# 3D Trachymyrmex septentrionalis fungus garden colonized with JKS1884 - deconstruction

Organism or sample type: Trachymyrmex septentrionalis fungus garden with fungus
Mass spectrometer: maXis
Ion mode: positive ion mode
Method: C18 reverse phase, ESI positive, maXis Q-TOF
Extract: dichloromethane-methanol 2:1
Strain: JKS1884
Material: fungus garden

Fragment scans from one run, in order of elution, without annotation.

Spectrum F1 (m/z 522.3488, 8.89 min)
(151.109, 18)
(167.112, 17)
(239.237, 58)
(254.297, 39)
(267.272, 33)
(268.300, 100)
(270.311, 49)
(272.296, 17)
(280.164, 16)
(282.276, 16)
(296.327, 58)
(340.386, 21)
(478.523, 17)
(520.579, 51)

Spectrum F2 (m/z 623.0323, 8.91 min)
(331.952, 10)
(351.959, 7)
(393.970, 24)
(413.973, 11)
(415.973, 16)
(455.988, 18)
(457.985, 7)
(475.993, 23)
(477.990, 45)
(540.006, 100)
(541.010, 10)
(558.017, 37)
(620.706, 30)
(623.032, 97)

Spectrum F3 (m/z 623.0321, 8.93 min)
(289.944, 7)
(331.952, 10)
(351.959, 9)
(393.971, 21)
(413.975, 12)
(415.972, 12)
(455.987, 18)
(475.992, 20)
(477.989, 34)
(540.005, 92)
(541.008, 13)
(558.015, 31)
(620.705, 26)
(623.032, 100)

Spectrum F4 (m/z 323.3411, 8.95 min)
(184.884, 5)
(212.199, 5)
(267.177, 5)
(280.020, 6)
(289.131, 5)
(323.344, 100)

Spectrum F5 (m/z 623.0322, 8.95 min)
(331.954, 10)
(351.959, 10)
(393.971, 24)
(413.975, 15)
(415.970, 16)
(455.987, 18)
(457.983, 7)
(475.991, 23)
(477.988, 39)
(540.005, 100)
(541.010, 14)
(558.016, 35)
(620.704, 27)
(623.032, 100)

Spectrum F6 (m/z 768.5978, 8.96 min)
(184.076, 65)
(236.150, 67)
(474.376, 100)
(475.377, 33)
(496.361, 13)
(512.358, 35)
(528.394, 23)
(680.519, 18)
(734.597, 67)
(735.589, 30)
(750.590, 72)
(751.587, 39)
(752.594, 17)
(765.545, 24)

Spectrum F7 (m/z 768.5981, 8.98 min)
(184.073, 51)
(236.150, 50)
(456.367, 25)
(474.375, 100)
(475.378, 41)
(476.388, 9)
(512.354, 23)
(513.372, 11)
(680.512, 14)
(734.595, 46)
(735.603, 27)
(750.589, 44)
(751.593, 28)
(752.597, 10)

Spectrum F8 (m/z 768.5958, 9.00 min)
(184.073, 59)
(236.149, 63)
(260.151, 18)
(456.368, 23)
(474.379, 100)
(475.381, 25)
(512.350, 18)
(639.502, 15)
(734.593, 50)
(735.599, 29)
(750.584, 63)
(751.590, 25)
(765.563, 17)
(766.557, 14)

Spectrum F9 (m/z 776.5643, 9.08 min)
(184.073, 1)
(299.063, 1)
(346.275, 1)
(429.089, 1)
(433.315, 1)
(463.284, 1)
(496.329, 1)
(524.305, 1)
(596.513, 1)
(614.513, 1)
(615.413, 1)
(615.510, 1)
(617.423, 1)
(776.565, 100)

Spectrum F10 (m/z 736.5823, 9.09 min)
(236.149, 47)
(237.151, 10)
(276.268, 30)
(277.273, 13)
(280.262, 17)
(457.365, 10)
(474.379, 100)
(475.379, 31)
(498.379, 37)
(500.388, 10)
(535.298, 19)
(591.364, 30)
(647.420, 31)
(734.594, 23)

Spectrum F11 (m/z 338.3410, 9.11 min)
(95.088, 5)
(96.084, 2)
(97.068, 2)
(100.077, 3)
(109.094, 2)
(109.108, 2)
(121.102, 2)
(123.108, 2)
(172.115, 2)
(256.263, 2)
(279.061, 2)
(320.329, 10)
(321.328, 3)
(338.339, 100)

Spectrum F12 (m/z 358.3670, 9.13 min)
(119.071, 4)
(142.157, 3)
(184.201, 5)
(268.296, 3)
(282.316, 55)
(283.322, 8)
(284.225, 4)
(284.331, 100)
(285.336, 19)
(314.339, 4)
(340.309, 3)
(342.364, 3)
(355.413, 25)
(356.420, 40)

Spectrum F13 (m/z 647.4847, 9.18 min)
(203.071, 9)
(209.117, 8)
(245.117, 10)
(263.126, 9)
(328.354, 7)
(335.255, 9)
(407.275, 24)
(408.278, 9)
(421.297, 8)
(518.388, 10)
(519.367, 100)
(520.370, 27)
(559.395, 24)
(647.478, 10)

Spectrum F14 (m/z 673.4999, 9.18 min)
(209.115, 26)
(223.129, 18)
(247.133, 14)
(335.216, 23)
(391.247, 21)
(420.286, 22)
(433.295, 56)
(447.309, 14)
(489.360, 17)
(544.413, 56)
(585.414, 100)
(586.411, 40)
(655.485, 19)
(673.506, 19)

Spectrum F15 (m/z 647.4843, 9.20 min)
(207.102, 11)
(208.105, 2)
(211.057, 2)
(253.110, 2)
(263.126, 9)
(264.130, 2)
(313.275, 4)
(335.152, 4)
(377.192, 2)
(407.282, 3)
(519.366, 100)
(520.369, 33)
(521.374, 6)
(559.393, 2)

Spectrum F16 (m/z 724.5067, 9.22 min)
(495.256, 25)
(511.257, 62)
(512.261, 26)
(549.306, 34)
(567.323, 100)
(568.321, 23)
(605.376, 34)
(606.379, 25)
(623.387, 65)
(624.395, 29)
(661.434, 40)
(662.444, 24)
(679.446, 65)
(680.446, 33)

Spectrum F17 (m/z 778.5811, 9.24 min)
(184.072, 2)
(496.322, 1)
(497.272, 1)
(497.322, 1)
(535.282, 1)
(598.521, 1)
(706.630, 1)
(707.638, 1)
(778.582, 100)

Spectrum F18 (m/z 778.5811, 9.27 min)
(184.073, 2)
(496.327, 1)
(706.629, 1)
(778.581, 100)

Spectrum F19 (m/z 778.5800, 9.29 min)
(113.022, 1)
(184.074, 6)
(207.987, 1)
(337.272, 1)
(496.321, 1)
(496.357, 1)
(616.528, 1)
(706.619, 2)
(707.630, 3)
(708.655, 1)
(776.571, 2)
(776.631, 1)
(776.881, 1)
(778.580, 100)

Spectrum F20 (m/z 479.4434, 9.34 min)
(140.148, 8)
(151.156, 9)
(181.082, 11)
(200.234, 8)
(228.270, 31)
(254.042, 9)
(256.298, 43)
(284.318, 12)
(309.176, 8)
(328.358, 13)
(356.385, 8)
(363.289, 9)
(423.450, 9)
(479.439, 100)

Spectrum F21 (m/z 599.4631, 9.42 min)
(149.134, 3)
(235.148, 4)
(282.277, 18)
(300.059, 6)
(300.275, 3)
(312.333, 5)
(317.207, 48)
(318.214, 11)
(320.270, 3)
(357.388, 3)
(596.634, 7)
(596.680, 5)
(597.625, 9)
(599.463, 100)

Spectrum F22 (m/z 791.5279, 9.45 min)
(313.276, 1)
(483.293, 1)
(491.293, 1)
(507.293, 1)
(511.285, 11)
(512.290, 2)
(535.285, 19)
(536.291, 4)
(537.296, 1)
(615.497, 5)
(616.502, 4)
(617.500, 1)
(657.506, 1)
(791.529, 100)

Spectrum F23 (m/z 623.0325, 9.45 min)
(331.952, 12)
(351.959, 8)
(393.971, 25)
(413.975, 16)
(415.972, 15)
(455.987, 19)
(457.988, 9)
(475.994, 20)
(477.989, 42)
(540.006, 98)
(541.011, 13)
(558.015, 27)
(620.706, 60)
(623.032, 100)

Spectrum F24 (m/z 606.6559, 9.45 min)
(264.266, 2)
(267.265, 8)
(268.279, 2)
(284.323, 2)
(296.334, 7)
(307.117, 3)
(323.329, 8)
(324.333, 2)
(328.354, 4)
(352.391, 12)
(551.328, 3)
(590.659, 3)
(604.641, 5)
(606.656, 100)

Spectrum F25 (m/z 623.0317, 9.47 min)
(289.945, 10)
(331.953, 17)
(351.963, 12)
(393.972, 29)
(413.979, 13)
(415.973, 12)
(455.986, 20)
(475.995, 19)
(477.988, 47)
(540.008, 100)
(541.006, 14)
(558.017, 30)
(620.708, 67)
(623.032, 93)

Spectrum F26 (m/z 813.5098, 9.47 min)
(98.071, 8)
(159.088, 6)
(162.001, 6)
(239.097, 9)
(301.239, 6)
(339.286, 7)
(419.246, 7)
(463.207, 5)
(533.271, 23)
(557.260, 33)
(558.273, 21)
(559.281, 5)
(795.535, 8)
(813.515, 100)

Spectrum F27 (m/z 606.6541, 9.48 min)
(267.267, 7)
(282.311, 3)
(296.328, 9)
(323.328, 8)
(324.340, 3)
(326.375, 3)
(352.397, 6)
(356.380, 2)
(495.271, 5)
(551.331, 2)
(603.405, 2)
(604.633, 4)
(604.669, 5)
(606.654, 100)

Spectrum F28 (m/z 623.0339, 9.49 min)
(331.955, 12)
(351.957, 9)
(353.953, 8)
(393.972, 23)
(413.976, 16)
(415.972, 15)
(455.987, 22)
(475.991, 19)
(477.989, 40)
(540.005, 100)
(541.008, 12)
(558.016, 34)
(620.706, 61)
(623.033, 91)

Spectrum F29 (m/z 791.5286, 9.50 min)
(159.067, 6)
(184.074, 18)
(189.089, 5)
(337.271, 7)
(483.302, 6)
(511.277, 22)
(535.293, 34)
(536.295, 6)
(555.426, 6)
(575.390, 8)
(603.561, 6)
(615.495, 8)
(788.899, 5)
(791.532, 100)

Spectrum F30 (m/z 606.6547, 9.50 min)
(193.083, 3)
(267.273, 4)
(296.328, 5)
(321.244, 3)
(323.329, 7)
(328.359, 4)
(352.360, 3)
(352.395, 8)
(353.400, 3)
(590.664, 8)
(603.491, 11)
(604.489, 9)
(604.641, 6)
(606.655, 100)

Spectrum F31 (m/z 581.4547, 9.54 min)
(267.274, 8)
(268.300, 7)
(282.273, 9)
(284.332, 14)
(296.332, 12)
(298.310, 8)
(300.323, 21)
(301.211, 23)
(303.229, 11)
(324.366, 12)
(562.623, 12)
(578.533, 8)
(578.620, 100)
(579.633, 69)

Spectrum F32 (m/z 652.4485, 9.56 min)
(383.140, 10)
(439.201, 43)
(440.205, 14)
(495.264, 100)
(496.266, 32)
(497.269, 7)
(551.327, 64)
(552.329, 26)
(553.354, 7)
(607.384, 32)
(608.393, 13)
(648.743, 5)
(649.739, 20)
(650.744, 6)

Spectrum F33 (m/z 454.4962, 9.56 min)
(144.181, 4)
(282.312, 12)
(284.318, 4)
(298.312, 4)
(300.324, 100)
(301.329, 32)
(302.333, 7)
(328.354, 4)
(338.373, 10)
(357.391, 4)
(385.421, 4)
(399.359, 5)
(452.514, 16)
(454.501, 4)

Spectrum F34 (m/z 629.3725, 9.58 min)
(107.087, 3)
(121.108, 2)
(151.152, 2)
(207.090, 3)
(301.303, 4)
(382.206, 2)
(491.450, 11)
(492.448, 4)
(527.378, 3)
(626.567, 3)
(626.639, 3)
(627.479, 2)
(627.538, 4)
(629.373, 100)

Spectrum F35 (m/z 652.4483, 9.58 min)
(383.116, 12)
(439.197, 58)
(440.195, 13)
(495.259, 100)
(496.258, 26)
(551.320, 58)
(552.318, 24)
(553.335, 18)
(607.383, 44)
(608.386, 16)
(648.726, 13)
(649.736, 63)
(650.681, 13)
(650.736, 15)

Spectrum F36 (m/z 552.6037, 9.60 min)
(267.268, 33)
(268.274, 5)
(284.329, 7)
(296.330, 51)
(297.338, 13)
(300.326, 8)
(356.388, 19)
(357.390, 7)
(534.590, 9)
(535.604, 4)
(536.592, 4)
(550.515, 7)
(550.621, 100)
(552.604, 57)

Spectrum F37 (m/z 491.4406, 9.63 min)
(115.055, 13)
(121.065, 9)
(138.098, 10)
(179.013, 8)
(242.283, 12)
(270.311, 9)
(284.329, 11)
(316.801, 11)
(334.162, 8)
(361.794, 9)
(408.789, 9)
(488.363, 9)
(489.425, 37)
(491.444, 100)

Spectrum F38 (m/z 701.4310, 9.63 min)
(109.095, 4)
(120.968, 4)
(124.037, 4)
(133.097, 5)
(161.136, 4)
(173.029, 5)
(263.137, 4)
(263.159, 4)
(293.157, 4)
(355.074, 4)
(601.513, 10)
(603.522, 7)
(672.570, 4)
(701.430, 100)

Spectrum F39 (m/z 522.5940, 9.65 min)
(118.134, 3)
(124.118, 3)
(187.126, 3)
(239.237, 6)
(267.247, 3)
(268.289, 9)
(270.315, 9)
(271.314, 5)
(284.330, 4)
(296.326, 9)
(354.379, 5)
(506.539, 4)
(520.575, 7)
(522.589, 100)

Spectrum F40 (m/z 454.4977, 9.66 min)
(109.101, 4)
(135.114, 3)
(282.314, 14)
(300.325, 100)
(301.327, 19)
(328.356, 3)
(336.357, 3)
(338.367, 5)
(338.386, 5)
(339.370, 3)
(339.398, 3)
(356.389, 12)
(452.449, 3)
(452.522, 4)

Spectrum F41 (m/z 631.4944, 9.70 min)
(282.167, 2)
(324.205, 3)
(362.189, 4)
(418.248, 22)
(419.253, 7)
(474.312, 100)
(475.315, 31)
(476.322, 5)
(530.375, 73)
(531.378, 27)
(532.380, 5)
(586.436, 44)
(587.438, 15)
(588.446, 3)

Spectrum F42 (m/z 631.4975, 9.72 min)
(306.121, 5)
(326.379, 5)
(355.069, 5)
(418.251, 24)
(419.245, 9)
(474.309, 100)
(475.313, 20)
(530.376, 55)
(531.370, 28)
(586.434, 17)
(587.448, 10)
(593.409, 7)
(629.553, 5)
(631.503, 9)

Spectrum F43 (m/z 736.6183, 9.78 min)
(236.138, 34)
(377.306, 42)
(378.314, 16)
(393.309, 17)
(394.308, 8)
(456.355, 9)
(457.363, 7)
(474.366, 100)
(475.382, 33)
(476.380, 7)
(480.360, 10)
(498.367, 46)
(499.373, 8)
(734.575, 10)

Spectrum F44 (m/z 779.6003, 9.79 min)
(146.979, 3)
(184.072, 10)
(208.004, 5)
(395.367, 3)
(433.302, 35)
(434.313, 8)
(514.385, 5)
(695.526, 3)
(713.549, 21)
(714.539, 11)
(760.621, 3)
(776.607, 5)
(777.615, 4)
(779.596, 100)

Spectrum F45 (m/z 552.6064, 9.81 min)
(95.089, 10)
(267.267, 24)
(268.303, 7)
(272.292, 7)
(284.335, 11)
(296.331, 50)
(297.330, 8)
(300.326, 10)
(301.325, 6)
(356.387, 23)
(534.594, 7)
(549.611, 6)
(550.621, 100)
(552.605, 97)

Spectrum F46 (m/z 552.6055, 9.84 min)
(239.236, 5)
(267.268, 22)
(268.276, 8)
(284.327, 10)
(296.328, 45)
(297.335, 13)
(298.316, 6)
(300.326, 14)
(338.378, 9)
(356.386, 22)
(534.593, 10)
(549.612, 5)
(550.623, 100)
(552.605, 93)

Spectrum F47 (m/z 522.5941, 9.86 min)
(121.104, 3)
(239.250, 4)
(256.265, 2)
(256.302, 4)
(267.265, 7)
(268.301, 7)
(270.315, 7)
(284.288, 4)
(284.335, 6)
(296.333, 8)
(506.529, 3)
(506.565, 3)
(520.577, 7)
(522.592, 100)

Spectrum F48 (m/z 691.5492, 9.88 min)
(109.103, 1)
(145.107, 1)
(307.263, 1)
(308.266, 2)
(309.274, 1)
(411.318, 1)
(415.218, 1)
(575.504, 2)
(597.481, 1)
(688.569, 1)
(688.670, 1)
(689.505, 1)
(689.559, 2)
(691.549, 100)

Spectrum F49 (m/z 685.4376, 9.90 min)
(109.104, 2)
(142.061, 2)
(173.108, 2)
(175.108, 2)
(252.264, 2)
(307.264, 52)
(308.266, 12)
(361.252, 3)
(423.225, 3)
(573.303, 7)
(629.372, 15)
(630.354, 5)
(631.382, 2)
(685.440, 100)

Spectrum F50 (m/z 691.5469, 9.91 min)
(308.263, 1)
(575.488, 1)
(597.491, 1)
(688.584, 1)
(689.561, 1)
(689.653, 1)
(691.548, 100)

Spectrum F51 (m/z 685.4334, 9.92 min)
(177.112, 2)
(307.262, 21)
(308.266, 3)
(389.276, 2)
(423.212, 3)
(424.210, 2)
(573.309, 4)
(616.529, 13)
(617.533, 7)
(618.528, 2)
(629.377, 19)
(630.378, 5)
(631.380, 2)
(685.435, 100)

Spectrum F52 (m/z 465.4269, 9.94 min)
(95.092, 1)
(123.044, 1)
(127.117, 1)
(186.227, 1)
(193.126, 1)
(297.235, 2)
(298.315, 1)
(300.326, 1)
(338.377, 11)
(339.400, 1)
(340.408, 2)
(356.383, 6)
(368.390, 1)
(465.425, 100)

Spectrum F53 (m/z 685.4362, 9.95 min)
(209.160, 2)
(307.265, 9)
(352.365, 3)
(361.260, 6)
(423.204, 3)
(573.299, 5)
(573.350, 2)
(616.529, 22)
(617.528, 9)
(618.517, 4)
(629.376, 28)
(630.379, 7)
(683.541, 4)
(685.436, 100)

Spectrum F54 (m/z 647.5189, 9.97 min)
(95.087, 1)
(301.212, 1)
(307.263, 1)
(308.280, 1)
(323.187, 1)
(328.359, 1)
(340.405, 1)
(410.446, 1)
(479.234, 1)
(535.297, 1)
(592.679, 1)
(632.697, 1)
(645.473, 1)
(647.519, 100)

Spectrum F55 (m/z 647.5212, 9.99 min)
(148.117, 1)
(163.117, 1)
(301.211, 1)
(308.263, 1)
(323.201, 2)
(326.384, 1)
(340.409, 1)
(367.278, 1)
(473.270, 1)
(479.340, 2)
(631.621, 1)
(632.608, 1)
(645.426, 1)
(647.528, 100)

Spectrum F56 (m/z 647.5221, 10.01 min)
(123.118, 1)
(199.027, 1)
(272.127, 1)
(278.288, 1)
(328.364, 1)
(337.103, 1)
(340.399, 1)
(348.195, 1)
(479.331, 1)
(535.283, 1)
(592.425, 1)
(645.501, 1)
(645.628, 1)
(647.523, 100)

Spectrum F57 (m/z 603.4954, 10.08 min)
(159.128, 1)
(267.267, 2)
(323.329, 1)
(435.305, 1)
(568.957, 1)
(601.545, 2)
(603.494, 100)

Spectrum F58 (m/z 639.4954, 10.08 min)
(145.109, 5)
(272.298, 9)
(307.267, 6)
(328.357, 5)
(337.277, 12)
(340.393, 6)
(356.383, 24)
(357.393, 8)
(359.246, 13)
(360.260, 6)
(636.635, 6)
(636.690, 27)
(637.711, 7)
(639.494, 100)

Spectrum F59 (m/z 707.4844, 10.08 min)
(300.323, 4)
(337.272, 10)
(493.251, 7)
(494.250, 5)
(495.269, 4)
(549.323, 7)
(551.317, 7)
(605.371, 5)
(606.381, 5)
(607.386, 6)
(639.495, 100)
(640.499, 43)
(641.505, 12)
(705.603, 10)

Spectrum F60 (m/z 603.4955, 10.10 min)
(135.118, 1)
(307.259, 1)
(308.267, 1)
(323.329, 1)
(435.305, 1)
(600.536, 1)
(601.540, 1)
(603.495, 100)

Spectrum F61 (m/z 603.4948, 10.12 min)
(132.990, 1)
(179.092, 1)
(205.056, 1)
(207.095, 1)
(208.097, 1)
(267.268, 2)
(323.337, 1)
(326.373, 1)
(436.326, 1)
(544.520, 1)
(601.458, 1)
(601.492, 2)
(601.550, 2)
(603.496, 100)

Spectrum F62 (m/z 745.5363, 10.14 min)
(247.130, 4)
(317.206, 5)
(335.221, 9)
(336.223, 4)
(433.306, 100)
(434.310, 31)
(435.313, 4)
(492.320, 7)
(505.327, 6)
(657.448, 30)
(658.450, 17)
(659.441, 5)
(727.521, 5)
(745.543, 6)

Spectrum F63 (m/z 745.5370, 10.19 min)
(335.218, 16)
(433.307, 100)
(434.309, 29)
(435.313, 5)
(492.322, 24)
(493.328, 9)
(505.326, 21)
(506.334, 7)
(615.433, 7)
(616.443, 25)
(617.445, 11)
(657.445, 16)
(658.454, 7)
(745.537, 12)

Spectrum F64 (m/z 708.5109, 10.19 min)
(439.200, 15)
(495.266, 99)
(496.270, 26)
(497.275, 5)
(551.328, 100)
(552.333, 35)
(553.332, 7)
(607.389, 80)
(608.396, 36)
(609.395, 9)
(639.502, 4)
(663.454, 54)
(664.457, 26)
(665.458, 6)

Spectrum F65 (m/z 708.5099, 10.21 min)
(439.203, 19)
(440.206, 4)
(495.265, 91)
(496.268, 27)
(497.269, 5)
(551.326, 100)
(552.331, 36)
(553.334, 7)
(607.390, 86)
(608.395, 33)
(609.396, 7)
(663.453, 48)
(664.456, 22)
(665.458, 6)

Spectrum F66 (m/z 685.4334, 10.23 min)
(685.433, 100)

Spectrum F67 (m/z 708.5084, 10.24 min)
(439.198, 16)
(440.206, 5)
(495.264, 97)
(496.268, 30)
(497.268, 5)
(551.328, 100)
(552.332, 30)
(553.334, 6)
(607.389, 76)
(608.392, 28)
(609.395, 5)
(663.451, 38)
(664.456, 18)
(665.459, 4)

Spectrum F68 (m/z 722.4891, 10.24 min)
(439.201, 8)
(495.264, 44)
(496.269, 12)
(497.271, 3)
(551.326, 44)
(552.330, 15)
(553.339, 3)
(607.389, 27)
(608.389, 12)
(609.406, 3)
(663.453, 16)
(664.454, 7)
(685.435, 100)
(686.435, 4)

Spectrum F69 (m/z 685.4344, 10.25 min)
(685.433, 100)

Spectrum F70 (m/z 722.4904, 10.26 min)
(439.201, 8)
(440.205, 2)
(495.263, 38)
(496.264, 12)
(551.324, 39)
(552.327, 15)
(553.331, 2)
(607.388, 27)
(608.391, 12)
(609.396, 3)
(663.450, 16)
(664.452, 6)
(685.432, 100)
(686.429, 4)

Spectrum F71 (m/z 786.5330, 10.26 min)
(122.096, 5)
(123.092, 17)
(124.087, 100)
(125.085, 15)
(128.109, 2)
(439.201, 4)
(495.260, 17)
(496.262, 6)
(551.324, 21)
(552.327, 11)
(607.393, 19)
(608.395, 8)
(663.449, 11)
(664.467, 4)

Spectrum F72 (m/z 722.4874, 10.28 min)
(439.198, 3)
(495.262, 16)
(496.266, 4)
(551.326, 14)
(552.327, 6)
(553.329, 1)
(607.387, 12)
(608.393, 4)
(663.450, 6)
(664.452, 3)
(685.432, 100)
(686.434, 4)
(703.443, 1)

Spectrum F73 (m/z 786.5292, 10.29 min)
(122.098, 2)
(123.090, 9)
(124.088, 100)
(125.084, 17)
(127.088, 2)
(439.212, 2)
(495.264, 9)
(496.257, 5)
(551.321, 13)
(552.321, 6)
(553.340, 3)
(607.387, 9)
(608.389, 6)
(663.453, 4)

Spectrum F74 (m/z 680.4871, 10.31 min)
(356.381, 9)
(383.139, 6)
(439.197, 23)
(440.205, 11)
(495.263, 97)
(496.268, 37)
(551.326, 100)
(552.329, 34)
(607.387, 59)
(608.388, 26)
(663.449, 25)
(664.451, 13)
(665.457, 5)
(678.722, 9)

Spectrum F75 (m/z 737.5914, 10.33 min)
(144.099, 4)
(162.112, 5)
(164.009, 4)
(236.146, 25)
(237.159, 5)
(456.364, 8)
(474.377, 39)
(475.385, 23)
(480.367, 6)
(495.267, 3)
(498.380, 23)
(499.377, 10)
(500.386, 5)
(737.601, 100)

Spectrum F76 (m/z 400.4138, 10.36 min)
(115.132, 5)
(142.161, 6)
(264.200, 6)
(282.313, 100)
(283.318, 45)
(284.331, 25)
(285.336, 8)
(296.329, 17)
(300.321, 12)
(344.351, 40)
(345.350, 9)
(346.358, 6)
(368.379, 8)
(398.241, 5)

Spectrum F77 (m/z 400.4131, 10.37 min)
(100.116, 6)
(121.095, 4)
(174.141, 5)
(188.111, 5)
(268.302, 6)
(282.316, 100)
(283.317, 19)
(284.329, 22)
(300.286, 4)
(300.325, 4)
(311.288, 6)
(315.305, 4)
(344.350, 47)
(345.348, 9)

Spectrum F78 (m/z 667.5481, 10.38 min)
(282.310, 4)
(301.330, 2)
(439.196, 3)
(440.209, 5)
(495.265, 6)
(496.265, 10)
(552.331, 3)
(553.326, 3)
(604.561, 3)
(608.392, 3)
(622.037, 4)
(664.737, 7)
(665.739, 8)
(667.549, 100)

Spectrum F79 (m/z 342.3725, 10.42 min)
(142.162, 5)
(156.171, 7)
(174.200, 6)
(198.218, 6)
(226.252, 6)
(240.272, 7)
(254.284, 100)
(255.285, 18)
(256.296, 8)
(272.294, 52)
(282.313, 31)
(283.323, 9)
(286.301, 8)
(340.394, 43)

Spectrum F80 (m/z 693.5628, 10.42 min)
(191.115, 2)
(239.238, 2)
(263.235, 3)
(310.287, 2)
(456.340, 4)
(559.522, 6)
(560.499, 2)
(575.504, 5)
(576.510, 7)
(577.517, 2)
(578.522, 2)
(597.491, 6)
(599.504, 3)
(693.564, 100)

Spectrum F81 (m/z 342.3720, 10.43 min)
(113.063, 3)
(216.229, 6)
(226.261, 4)
(254.284, 100)
(255.289, 18)
(256.298, 17)
(272.293, 51)
(273.295, 9)
(282.316, 33)
(286.306, 4)
(310.342, 7)
(311.352, 4)
(340.392, 38)
(342.376, 10)

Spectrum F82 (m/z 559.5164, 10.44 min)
(106.069, 1)
(107.053, 1)
(108.072, 1)
(149.140, 1)
(227.209, 1)
(236.166, 1)
(284.343, 1)
(324.372, 1)
(352.318, 1)
(352.397, 1)
(365.145, 1)
(376.365, 1)
(556.396, 1)
(559.523, 100)

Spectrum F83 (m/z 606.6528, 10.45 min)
(267.266, 6)
(282.319, 2)
(295.318, 4)
(296.332, 10)
(299.320, 2)
(323.330, 10)
(352.401, 4)
(353.388, 2)
(370.371, 3)
(548.591, 2)
(590.648, 3)
(604.642, 3)
(604.673, 3)
(606.653, 100)

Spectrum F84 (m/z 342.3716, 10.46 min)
(184.204, 8)
(198.221, 4)
(212.234, 5)
(240.266, 7)
(241.271, 4)
(254.284, 100)
(255.286, 22)
(256.297, 14)
(272.294, 46)
(273.298, 15)
(282.315, 16)
(310.350, 9)
(340.396, 20)
(342.373, 10)

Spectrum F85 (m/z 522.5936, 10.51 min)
(242.306, 2)
(267.266, 2)
(268.303, 6)
(269.311, 3)
(270.320, 8)
(282.312, 3)
(284.331, 4)
(296.332, 7)
(352.359, 8)
(353.364, 4)
(370.365, 4)
(506.579, 3)
(520.581, 8)
(522.594, 100)

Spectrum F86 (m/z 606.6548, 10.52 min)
(267.270, 9)
(282.317, 4)
(296.333, 6)
(298.309, 2)
(323.325, 6)
(324.332, 4)
(328.361, 4)
(352.357, 5)
(352.392, 6)
(354.378, 3)
(370.363, 3)
(590.653, 5)
(604.667, 5)
(606.656, 100)

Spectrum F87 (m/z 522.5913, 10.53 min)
(239.238, 5)
(267.270, 6)
(268.296, 8)
(270.277, 3)
(270.314, 5)
(284.328, 3)
(296.328, 8)
(323.340, 3)
(352.365, 6)
(353.368, 3)
(370.364, 7)
(506.538, 2)
(520.582, 9)
(522.593, 100)

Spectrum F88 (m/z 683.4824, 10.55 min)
(115.086, 2)
(303.226, 2)
(313.270, 4)
(335.265, 3)
(337.268, 3)
(359.269, 2)
(439.211, 2)
(495.276, 3)
(552.336, 3)
(615.497, 100)
(616.496, 40)
(617.440, 2)
(617.489, 12)
(679.707, 2)

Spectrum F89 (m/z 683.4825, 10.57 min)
(119.076, 2)
(143.090, 3)
(172.045, 3)
(303.225, 3)
(313.280, 6)
(337.270, 4)
(359.249, 3)
(360.248, 2)
(429.902, 2)
(615.381, 2)
(615.494, 100)
(616.491, 30)
(617.505, 8)
(618.506, 3)

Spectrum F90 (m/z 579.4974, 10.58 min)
(177.057, 4)
(267.266, 2)
(270.317, 3)
(282.275, 4)
(284.330, 4)
(295.295, 3)
(296.307, 3)
(296.329, 4)
(300.329, 6)
(301.326, 2)
(324.365, 3)
(576.607, 2)
(576.635, 4)
(579.494, 100)

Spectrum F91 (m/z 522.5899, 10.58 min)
(240.248, 3)
(256.304, 3)
(267.269, 5)
(268.302, 5)
(270.282, 4)
(270.315, 5)
(282.312, 5)
(284.333, 5)
(296.334, 7)
(300.333, 4)
(352.360, 5)
(370.357, 5)
(520.567, 6)
(522.595, 100)
